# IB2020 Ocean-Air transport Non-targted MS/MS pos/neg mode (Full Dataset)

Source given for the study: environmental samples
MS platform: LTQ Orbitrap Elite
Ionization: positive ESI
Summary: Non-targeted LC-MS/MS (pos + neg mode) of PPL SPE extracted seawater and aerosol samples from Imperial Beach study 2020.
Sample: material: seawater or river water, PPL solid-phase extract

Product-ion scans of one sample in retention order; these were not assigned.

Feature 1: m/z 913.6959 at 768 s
mz=155.927, I=4
mz=175.935, I=5
mz=188.242, I=4
mz=247.159, I=4
mz=325.259, I=4
mz=342.753, I=4
mz=411.029, I=4
mz=537.407, I=4
mz=543.480, I=4
mz=595.241, I=4
mz=607.537, I=4
mz=613.429, I=21
mz=705.302, I=4
mz=715.477, I=4
mz=719.298, I=4
mz=724.766, I=4
mz=910.806, I=5
mz=913.693, I=100

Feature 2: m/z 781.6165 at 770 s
mz=54.929, I=6
mz=69.968, I=4
mz=121.856, I=6
mz=146.035, I=5
mz=231.852, I=5
mz=254.222, I=5
mz=272.175, I=4
mz=283.029, I=5
mz=287.250, I=5
mz=401.107, I=5
mz=434.840, I=6
mz=481.349, I=100
mz=482.351, I=70
mz=483.353, I=9
mz=531.483, I=5
mz=780.016, I=10
mz=781.614, I=53

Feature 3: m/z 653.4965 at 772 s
mz=425.285, I=1
mz=453.314, I=1
mz=653.493, I=100

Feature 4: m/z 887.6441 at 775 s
mz=55.049, I=1
mz=56.908, I=1
mz=96.869, I=1
mz=96.875, I=1
mz=120.961, I=1
mz=128.044, I=1
mz=190.053, I=1
mz=249.253, I=1
mz=287.821, I=1
mz=392.004, I=1
mz=465.698, I=2
mz=635.603, I=1
mz=659.429, I=2
mz=687.461, I=2
mz=688.456, I=2
mz=703.893, I=1
mz=730.023, I=1
mz=887.638, I=100

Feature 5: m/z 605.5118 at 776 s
mz=323.254, I=100
mz=605.503, I=72

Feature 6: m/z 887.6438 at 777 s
mz=63.921, I=1
mz=88.021, I=1
mz=127.125, I=2
mz=154.119, I=1
mz=228.268, I=1
mz=242.211, I=1
mz=287.884, I=1
mz=339.389, I=1
mz=412.187, I=1
mz=634.679, I=1
mz=651.637, I=1
mz=660.430, I=2
mz=687.457, I=2
mz=688.461, I=5
mz=751.701, I=2
mz=773.868, I=2
mz=861.518, I=1
mz=887.638, I=100

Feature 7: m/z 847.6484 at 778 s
mz=846.063, I=1
mz=847.643, I=100

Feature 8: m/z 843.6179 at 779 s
mz=66.004, I=2
mz=72.939, I=2
mz=84.046, I=2
mz=97.991, I=2
mz=173.016, I=2
mz=256.947, I=2
mz=267.143, I=2
mz=289.176, I=2
mz=304.204, I=2
mz=316.955, I=2
mz=346.743, I=2
mz=435.194, I=2
mz=494.146, I=2
mz=663.804, I=2
mz=843.611, I=100

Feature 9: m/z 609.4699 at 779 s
mz=609.468, I=100

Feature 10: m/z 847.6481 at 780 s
mz=846.614, I=2
mz=847.643, I=100
mz=847.780, I=4
mz=847.845, I=4

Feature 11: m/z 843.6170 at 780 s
mz=63.029, I=1
mz=232.224, I=1
mz=264.974, I=1
mz=321.682, I=1
mz=458.803, I=1
mz=460.802, I=1
mz=468.222, I=1
mz=644.432, I=1
mz=773.905, I=1
mz=843.612, I=100

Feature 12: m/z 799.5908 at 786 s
mz=571.378, I=1
mz=572.374, I=1
mz=599.412, I=1
mz=797.572, I=1
mz=799.587, I=100
